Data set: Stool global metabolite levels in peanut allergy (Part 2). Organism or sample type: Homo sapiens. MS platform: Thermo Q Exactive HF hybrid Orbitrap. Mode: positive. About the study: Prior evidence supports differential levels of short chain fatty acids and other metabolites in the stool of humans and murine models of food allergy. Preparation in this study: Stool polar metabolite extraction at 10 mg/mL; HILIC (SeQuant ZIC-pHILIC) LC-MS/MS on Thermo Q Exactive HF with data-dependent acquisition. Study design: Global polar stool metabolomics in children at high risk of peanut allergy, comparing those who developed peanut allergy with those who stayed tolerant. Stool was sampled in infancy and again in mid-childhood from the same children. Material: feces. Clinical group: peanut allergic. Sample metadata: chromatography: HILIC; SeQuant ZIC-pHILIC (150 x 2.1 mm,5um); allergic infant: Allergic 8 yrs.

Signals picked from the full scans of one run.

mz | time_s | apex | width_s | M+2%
272.1227 | 661 | 4.4e5 | 29 | -
299.1728 | 661 | 3.7e5 | 13 | -
229.0810 | 661 | 3.5e5 | 10 | -
229.0829 | 661 | 3.4e5 | 12 | -
155.6142 | 661 | 3.4e5 | 15 | -
156.5417 | 661 | 2.7e5 | 10 | -
150.0586 | 661 | 2.3e5 | 13 | -
146.1181 | 661 | 2.2e5 | 7 | -
86.0971 | 661 | 2.0e5 | 32 | -
156.1471 | 661 | 1.9e5 | 19 | -
365.1534 | 661 | 1.9e5 | 6 | -
130.0866 | 661 | 1.8e5 | 34 | -
145.0498 | 661 | 1.6e5 | 7 | -
113.1079 | 661 | 1.4e5 | 18 | -
288.1092 | 661 | 1.1e5 | 8 | -
315.1538 | 661 | 1.0e5 | 13 | -
90.0709 | 663 | 5.7e5 | 5 | -
294.1197 | 663 | 4.6e5 | 14 | -
294.1167 | 663 | 4.1e5 | 13 | -
179.0625 | 663 | 3.1e5 | 16 | -
187.0708 | 663 | 2.9e5 | 15 | -
276.1177 | 663 | 2.5e5 | 25 | -
131.0456 | 663 | 2.0e5 | 13 | -
185.1651 | 663 | 2.0e5 | 12 | -
174.0511 | 663 | 2.0e5 | 17 | -
82.0529 | 663 | 1.8e5 | 9 | -
93.0454 | 663 | 1.8e5 | 10 | -
113.1075 | 663 | 1.7e5 | 10 | -
248.0944 | 663 | 1.6e5 | 8 | -
288.1074 | 663 | 1.5e5 | 13 | -
231.1444 | 663 | 1.3e5 | 10 | -
285.1435 | 663 | 1.3e5 | 9 | -
271.1276 | 663 | 1.2e5 | 19 | -
249.1430 | 663 | 1.2e5 | 22 | -
198.2088 | 663 | 1.2e5 | 9 | -
198.0765 | 663 | 1.0e5 | 15 | -
135.1019 | 664 | 5.5e5 | 19 | -
120.0903 | 664 | 3.7e5 | 9 | -
299.1698 | 664 | 3.5e5 | 14 | -
204.0973 | 664 | 3.0e5 | 15 | -
213.0588 | 664 | 2.8e5 | 21 | -
132.0609 | 664 | 2.5e5 | 14 | -
307.1480 | 664 | 2.3e5 | 24 | -
132.0219 | 664 | 2.1e5 | 10 | -
131.7180 | 664 | 1.7e5 | 13 | -
190.1074 | 664 | 1.5e5 | 14 | -
156.5401 | 664 | 1.4e5 | 20 | -
90.0240 | 664 | 1.3e5 | 6 | -
114.0666 | 664 | 1.3e5 | 11 | -
132.0581 | 664 | 1.3e5 | 13 | -
168.1024 | 664 | 1.3e5 | 9 | -
166.0866 | 664 | 1.2e5 | 17 | -
223.1084 | 664 | 1.1e5 | 10 | -
294.1539 | 664 | 1.1e5 | 14 | -
264.0889 | 664 | 1.1e5 | 13 | -
214.0917 | 666 | 1.6e5 | 13 | -
376.2061 | 666 | 1.3e5 | 10 | -
130.0869 | 666 | 1.2e5 | 7 | -
144.0659 | 666 | 1.2e5 | 19 | -
231.1461 | 666 | 1.2e5 | 8 | -
192.1228 | 667 | 4.7e5 | 23 | -
204.0987 | 667 | 3.0e5 | 18 | -
131.7168 | 667 | 2.4e5 | 20 | -
90.0862 | 667 | 2.4e5 | 15 | -
163.1331 | 667 | 1.5e5 | 14 | -
263.1466 | 667 | 1.5e5 | 7 | -
206.1387 | 667 | 1.4e5 | 11 | -
259.1127 | 667 | 1.3e5 | 13 | -
202.0689 | 667 | 1.2e5 | 8 | -
337.1593 | 667 | 1.2e5 | 5 | -
255.1348 | 667 | 1.2e5 | 16 | -
311.1220 | 667 | 1.0e5 | 19 | -
131.7450 | 667 | 9.9e4 | 13 | -
156.1130 | 668 | 6.4e5 | 5 | -
270.1169 | 668 | 4.0e5 | 25 | -
154.0592 | 668 | 3.8e5 | 11 | -
233.0643 | 668 | 3.8e5 | 17 | -
204.0559 | 668 | 3.3e5 | 27 | -
176.0925 | 668 | 3.2e5 | 4 | -
226.0786 | 668 | 3.1e5 | 13 | -
114.0917 | 668 | 2.8e5 | 11 | -
213.0603 | 668 | 2.6e5 | 17 | -
166.0864 | 668 | 1.4e5 | 23 | -
155.0434 | 668 | 1.3e5 | 11 | -
327.0069 | 668 | 1.1e5 | 20 | -
192.1238 | 670 | 6.3e5 | 11 | -
191.0784 | 670 | 2.9e5 | 6 | -
132.0923 | 670 | 2.3e5 | 11 | -
307.1517 | 670 | 2.2e5 | 19 | -
264.0522 | 670 | 2.0e5 | 10 | -
132.0224 | 670 | 2.0e5 | 11 | -
125.0765 | 670 | 2.0e5 | 5 | -
150.0588 | 670 | 1.7e5 | 6 | -
155.1545 | 670 | 1.4e5 | 16 | -
305.0860 | 670 | 1.1e5 | 25 | -
226.0807 | 671 | 4.5e5 | 16 | -
233.0621 | 671 | 4.3e5 | 13 | -
383.1143 | 671 | 2.9e5 | 20 | -
161.0924 | 671 | 2.2e5 | 6 | -
95.0610 | 671 | 1.7e5 | 25 | -
131.0457 | 671 | 1.2e5 | 4 | -
402.1582 | 671 | 1.0e5 | 18 | -
131.0820 | 672 | 6.8e5 | 18 | -
154.0593 | 672 | 3.5e5 | 6 | -
89.8527 | 672 | 3.4e5 | 14 | -
178.0716 | 672 | 3.1e5 | 26 | -
121.0694 | 672 | 2.7e5 | 24 | -
89.8686 | 672 | 1.5e5 | 11 | -
335.1430 | 672 | 1.4e5 | 10 | -
180.1596 | 672 | 9.8e4 | 17 | -
203.1034 | 674 | 4.3e5 | 25 | -
90.0249 | 674 | 2.8e5 | 12 | -
90.2592 | 674 | 2.5e5 | 17 | -
218.1319 | 674 | 2.1e5 | 13 | -
304.1519 | 674 | 1.7e5 | 15 | -
402.1631 | 674 | 1.4e5 | 17 | -
178.1075 | 674 | 1.3e5 | 10 | -
432.1733 | 674 | 1.2e5 | 10 | -
336.0967 | 674 | 1.2e5 | 41 | -
193.1266 | 674 | 1.1e5 | 11 | -
156.0413 | 676 | 4.4e5 | 5 | -
203.1017 | 676 | 4.3e5 | 15 | -
90.0649 | 676 | 2.6e5 | 11 | -
304.1485 | 676 | 2.2e5 | 7 | -
86.0971 | 676 | 2.1e5 | 16 | -
432.1690 | 676 | 1.4e5 | 13 | -
236.1483 | 676 | 1.3e5 | 17 | -
251.1126 | 676 | 1.1e5 | 18 | -
88.0401 | 677 | 2.9e5 | 12 | -
217.0309 | 677 | 2.2e5 | 17 | -
261.1457 | 677 | 1.1e5 | 15 | -
234.0759 | 678 | 3.4e5 | 20 | -
259.1388 | 678 | 3.3e5 | 13 | -
133.0612 | 678 | 3.2e5 | 6 | -
190.1080 | 678 | 2.2e5 | 14 | -
294.0628 | 678 | 1.6e5 | 17 | -
88.0764 | 678 | 1.5e5 | 20 | -
348.1257 | 678 | 1.1e5 | 20 | -
261.1432 | 678 | 1.0e5 | 13 | -
366.1072 | 678 | 1.0e5 | 16 | -
282.1171 | 680 | 6.9e5 | 16 | -
304.1014 | 680 | 6.5e5 | 16 | -
279.1173 | 680 | 4.2e5 | 14 | -
270.1195 | 680 | 3.7e5 | 22 | -
244.2007 | 680 | 3.2e5 | 21 | -
290.1330 | 680 | 2.7e5 | 25 | -
290.1360 | 680 | 2.4e5 | 27 | -
259.1413 | 680 | 2.2e5 | 16 | -
227.1016 | 680 | 1.8e5 | 20 | -
105.0427 | 680 | 1.4e5 | 20 | -
270.1797 | 680 | 1.4e5 | 18 | -
236.1502 | 680 | 1.1e5 | 10 | -
127.1233 | 680 | 1.1e5 | 13 | -
279.1197 | 681 | 5.2e5 | 14 | -
215.0688 | 681 | 3.8e5 | 10 | -
227.1037 | 681 | 2.2e5 | 15 | -
270.1823 | 681 | 1.6e5 | 18 | -
147.1078 | 681 | 1.3e5 | 6 | -
406.1300 | 681 | 1.2e5 | 21 | -
144.0660 | 681 | 1.2e5 | 16 | -
178.1081 | 681 | 1.1e5 | 15 | -
305.1019 | 681 | 1.1e5 | 9 | -
291.1562 | 683 | 1.4e5 | 10 | -
190.0237 | 683 | 1.0e5 | 16 | -
90.0714 | 684 | 6.0e5 | 7 | -
215.0704 | 684 | 3.0e5 | 14 | -
156.1128 | 684 | 2.1e5 | 10 | -
192.0875 | 684 | 1.1e5 | 8 | -
291.1535 | 684 | 1.0e5 | 15 | -
147.0439 | 686 | 3.5e5 | 10 | -
131.0819 | 686 | 2.8e5 | 6 | -
269.1144 | 686 | 2.0e5 | 14 | -
167.0491 | 686 | 1.7e5 | 11 | -
143.0489 | 687 | 6.1e5 | 12 | -
293.1326 | 687 | 4.0e5 | 23 | -
244.2031 | 687 | 2.3e5 | 29 | -
214.0699 | 687 | 2.3e5 | 15 | -
269.1115 | 687 | 2.2e5 | 12 | -
117.0552 | 687 | 2.0e5 | 15 | -
383.1178 | 687 | 1.9e5 | 24 | -
182.0448 | 687 | 1.2e5 | 9 | -
144.0660 | 687 | 1.2e5 | 8 | -
133.1056 | 687 | 1.2e5 | 21 | -
257.0975 | 687 | 1.1e5 | 11 | -
147.0582 | 687 | 1.1e5 | 12 | -
146.1180 | 687 | 1.0e5 | 9 | -
342.1382 | 687 | 9.8e4 | 24 | -
226.0700 | 688 | 5.6e5 | 13 | -
214.0718 | 688 | 2.7e5 | 14 | -
154.0501 | 688 | 1.5e5 | 14 | -
199.1013 | 688 | 1.5e5 | 24 | -
318.0928 | 688 | 1.5e5 | 8 | -
334.1125 | 688 | 1.4e5 | 25 | -
212.0775 | 688 | 1.4e5 | 15 | -
140.0344 | 688 | 1.2e5 | 28 | -
147.1403 | 688 | 9.8e4 | 11 | -
206.1028 | 690 | 4.5e5 | 12 | -
178.0594 | 690 | 3.8e5 | 5 | -
171.1498 | 690 | 2.4e5 | 14 | -
163.0717 | 690 | 2.3e5 | 15 | -
302.1360 | 690 | 1.9e5 | 19 | -
156.0418 | 690 | 1.7e5 | 13 | -
174.0878 | 690 | 1.5e5 | 9 | -
180.0330 | 690 | 1.4e5 | 9 | -
286.1522 | 690 | 1.0e5 | 8 | -
215.1024 | 690 | 1.0e5 | 15 | -
148.0735 | 691 | 5.2e5 | 10 | -
293.1354 | 691 | 4.3e5 | 13 | -
86.0970 | 691 | 2.1e5 | 5 | -
302.1329 | 691 | 2.1e5 | 29 | -
130.0865 | 691 | 2.1e5 | 9 | -
204.0569 | 691 | 1.8e5 | 8 | -
123.0408 | 691 | 1.7e5 | 14 | -
84.0813 | 691 | 1.7e5 | 7 | -
334.1089 | 691 | 1.3e5 | 20 | -
203.2237 | 691 | 1.1e5 | 34 | -
114.0919 | 692 | 6.3e5 | 24 | -
226.1257 | 692 | 4.4e5 | 16 | -
220.0807 | 692 | 3.7e5 | 28 | -
101.0715 | 692 | 3.6e5 | 17 | -
160.1083 | 692 | 1.3e5 | 14 | -
155.1548 | 692 | 1.3e5 | 21 | -
212.0755 | 692 | 1.1e5 | 15 | -
129.1027 | 692 | 1.1e5 | 13 | -
310.1476 | 692 | 1.1e5 | 12 | -
196.0815 | 692 | 1.0e5 | 11 | -
220.0824 | 693 | 3.9e5 | 27 | -
252.1090 | 693 | 2.3e5 | 15 | -
212.0541 | 693 | 2.3e5 | 4 | -
202.0697 | 693 | 2.0e5 | 22 | -
146.6533 | 693 | 1.6e5 | 11 | -
88.0765 | 693 | 1.5e5 | 6 | -
147.5017 | 693 | 1.3e5 | 10 | -
97.0291 | 693 | 1.2e5 | 17 | -
147.0451 | 695 | 6.1e5 | 7 | -
330.1377 | 695 | 5.2e5 | 42 | -
330.1408 | 695 | 4.3e5 | 40 | -
171.1133 | 695 | 3.4e5 | 31 | -
206.1032 | 695 | 2.6e5 | 11 | -
90.0918 | 695 | 2.1e5 | 23 | -
145.0497 | 695 | 1.8e5 | 22 | -
84.0814 | 695 | 1.7e5 | 20 | -
130.0866 | 695 | 1.6e5 | 15 | -
204.0860 | 695 | 1.6e5 | 15 | -
310.1510 | 695 | 1.2e5 | 17 | -
306.1201 | 695 | 1.2e5 | 7 | -
178.0717 | 695 | 1.1e5 | 10 | -
147.1415 | 695 | 9.8e4 | 11 | -
233.1143 | 695 | 9.8e4 | 13 | -
147.1090 | 696 | 5.0e5 | 8 | -
171.1493 | 696 | 2.9e5 | 27 | -
252.1064 | 696 | 2.4e5 | 20 | -
163.0603 | 696 | 2.1e5 | 20 | -
312.1270 | 696 | 1.8e5 | 21 | -
86.0970 | 696 | 1.7e5 | 19 | -
289.1884 | 696 | 1.3e5 | 17 | -
162.1126 | 696 | 1.3e5 | 12 | -
173.0927 | 696 | 1.0e5 | 13 | -
276.1204 | 696 | 9.9e4 | 11 | -
202.0716 | 698 | 3.6e5 | 11 | -
130.0765 | 698 | 2.2e5 | 15 | -
148.0385 | 698 | 1.5e5 | 8 | -
157.0610 | 698 | 1.2e5 | 10 | -
358.1601 | 698 | 1.1e5 | 8 | -
274.1046 | 698 | 1.0e5 | 15 | -
291.1179 | 698 | 1.0e5 | 16 | -
289.1852 | 700 | 1.4e5 | 17 | -
158.0812 | 702 | 4.5e5 | 12 | -
176.0920 | 702 | 3.3e5 | 15 | -
147.9955 | 702 | 3.1e5 | 10 | -
495.2997 | 702 | 2.8e5 | 26 | -
113.0003 | 702 | 2.6e5 | 18 | -
227.1017 | 702 | 2.3e5 | 19 | -
166.0866 | 702 | 2.1e5 | 22 | -
266.1069 | 702 | 2.1e5 | 15 | -
146.9811 | 702 | 1.9e5 | 26 | -
147.6665 | 702 | 1.8e5 | 16 | -
190.0818 | 702 | 1.7e5 | 15 | -
148.4561 | 702 | 1.5e5 | 16 | -
319.1959 | 702 | 1.1e5 | 17 | -
192.0241 | 702 | 1.1e5 | 10 | -
248.1116 | 703 | 4.7e5 | 13 | -
157.0974 | 703 | 4.4e5 | 10 | -
345.1636 | 703 | 3.8e5 | 15 | -
152.1284 | 703 | 3.0e5 | 17 | -
281.1044 | 703 | 2.9e5 | 18 | -
169.1338 | 703 | 2.8e5 | 32 | -
85.0290 | 703 | 2.6e5 | 22 | -
162.0764 | 703 | 2.5e5 | 10 | -
155.0428 | 703 | 2.4e5 | 17 | -
115.0870 | 703 | 2.3e5 | 10 | -
163.1331 | 703 | 2.2e5 | 37 | -
354.2828 | 703 | 1.7e5 | 9 | -
359.1459 | 703 | 1.7e5 | 10 | -
131.0342 | 703 | 1.6e5 | 10 | -
295.1118 | 703 | 1.4e5 | 13 | -
84.0589 | 703 | 1.0e5 | 11 | -
248.1139 | 705 | 3.8e5 | 13 | -
148.4883 | 705 | 2.3e5 | 13 | -
147.6347 | 705 | 2.1e5 | 11 | -
158.0449 | 705 | 1.9e5 | 20 | -
276.1179 | 705 | 1.6e5 | 18 | -
460.1636 | 705 | 1.6e5 | 9 | -
202.2277 | 705 | 1.2e5 | 16 | -
170.0427 | 706 | 5.6e5 | 16 | -
147.6329 | 706 | 4.8e5 | 8 | -
148.4900 | 706 | 4.0e5 | 8 | -
148.1261 | 706 | 2.9e5 | 18 | -
130.0231 | 706 | 2.2e5 | 13 | -
262.0933 | 706 | 2.0e5 | 16 | -
266.1040 | 706 | 1.6e5 | 18 | -
264.1201 | 706 | 1.4e5 | 9 | -
72.0451 | 706 | 1.4e5 | 11 | -
188.1024 | 706 | 1.2e5 | 11 | -
84.0311 | 706 | 1.1e5 | 12 | -
160.0971 | 706 | 1.1e5 | 19 | -
77.9393 | 706 | 9.8e4 | 11 | -
245.1141 | 708 | 6.7e5 | 22 | -
118.1089 | 708 | 2.3e5 | 6 | -
152.1284 | 708 | 2.0e5 | 13 | -
264.1179 | 708 | 1.9e5 | 14 | -
460.1679 | 708 | 1.6e5 | 9 | -
211.0559 | 708 | 1.1e5 | 10 | -
262.0907 | 710 | 3.0e5 | 18 | -
140.0346 | 710 | 2.1e5 | 22 | -
272.1338 | 710 | 2.0e5 | 11 | -
192.0249 | 710 | 1.5e5 | 11 | -
188.1035 | 710 | 1.3e5 | 13 | -
295.1151 | 710 | 1.2e5 | 13 | -
259.0930 | 710 | 1.1e5 | 23 | -
288.1176 | 710 | 1.1e5 | 18 | -
104.0899 | 711 | 4.4e5 | 7 | -
148.0792 | 711 | 4.1e5 | 12 | -
173.0560 | 711 | 1.7e5 | 14 | -
312.0809 | 711 | 1.6e5 | 14 | -
203.1134 | 711 | 1.4e5 | 26 | -
158.0818 | 711 | 1.3e5 | 10 | -
222.1323 | 711 | 1.3e5 | 14 | -
131.0345 | 711 | 1.3e5 | 6 | -
302.0837 | 711 | 1.2e5 | 13 | -
205.0816 | 711 | 1.1e5 | 16 | -
211.1441 | 711 | 1.0e5 | 21 | -
90.0713 | 711 | 1.0e5 | 12 | -
188.0550 | 713 | 4.0e5 | 11 | -
285.1204 | 713 | 3.6e5 | 29 | -
119.0839 | 713 | 3.3e5 | 18 | -
435.1897 | 713 | 2.4e5 | 19 | -
171.1496 | 713 | 2.3e5 | 8 | -
171.1131 | 713 | 2.0e5 | 14 | -
164.0674 | 713 | 2.0e5 | 14 | -
88.0763 | 713 | 1.5e5 | 16 | -
83.0497 | 713 | 1.4e5 | 15 | -
97.9916 | 713 | 1.3e5 | 4 | -
312.0842 | 713 | 1.2e5 | 10 | -
212.0541 | 713 | 1.1e5 | 8 | -
291.0672 | 713 | 1.0e5 | 15 | -
320.1465 | 714 | 5.0e5 | 49 | -
139.0182 | 714 | 3.7e5 | 38 | -
321.1274 | 714 | 3.7e5 | 21 | -
490.1744 | 714 | 2.7e5 | 14 | -
321.1308 | 714 | 2.5e5 | 22 | -
128.0710 | 714 | 2.4e5 | 10 | -
118.1328 | 714 | 1.7e5 | 18 | -
222.1343 | 714 | 1.6e5 | 8 | -
142.0865 | 714 | 1.2e5 | 21 | -
247.0912 | 714 | 1.1e5 | 14 | -
100.0582 | 714 | 1.0e5 | 15 | -
69.0343 | 716 | 4.3e5 | 15 | -
285.1179 | 716 | 4.2e5 | 27 | -
188.0562 | 716 | 4.1e5 | 8 | -
329.1721 | 716 | 3.6e5 | 15 | -
123.0409 | 716 | 3.3e5 | 45 | -
162.0765 | 716 | 3.1e5 | 11 | -
315.1569 | 716 | 2.6e5 | 16 | -
117.7820 | 716 | 2.2e5 | 10 | -
205.0829 | 716 | 2.1e5 | 12 | -
164.0922 | 716 | 2.0e5 | 11 | -
490.1801 | 716 | 2.0e5 | 23 | -
118.3921 | 716 | 1.9e5 | 8 | -
146.0816 | 716 | 1.9e5 | 32 | -
271.1273 | 716 | 1.8e5 | 19 | -
105.0680 | 716 | 1.7e5 | 10 | -
118.0400 | 716 | 1.4e5 | 19 | -
203.1147 | 716 | 1.4e5 | 8 | -
82.0658 | 716 | 1.1e5 | 10 | -
161.0927 | 716 | 1.1e5 | 7 | -
288.0161 | 716 | 1.0e5 | 8 | -
104.0903 | 717 | 5.1e5 | 16 | -
460.1999 | 717 | 3.3e5 | 15 | -
329.1755 | 717 | 2.9e5 | 15 | -
123.0405 | 717 | 2.7e5 | 43 | -
212.0562 | 717 | 1.3e5 | 16 | -
118.1090 | 719 | 6.4e5 | 7 | -
460.2047 | 719 | 4.3e5 | 10 | -
128.0712 | 719 | 1.8e5 | 11 | -
86.0971 | 719 | 1.6e5 | 11 | -
101.0418 | 719 | 1.3e5 | 16 | -
166.0714 | 719 | 1.3e5 | 14 | -
342.2038 | 719 | 1.1e5 | 15 | -
117.7831 | 719 | 1.1e5 | 19 | -
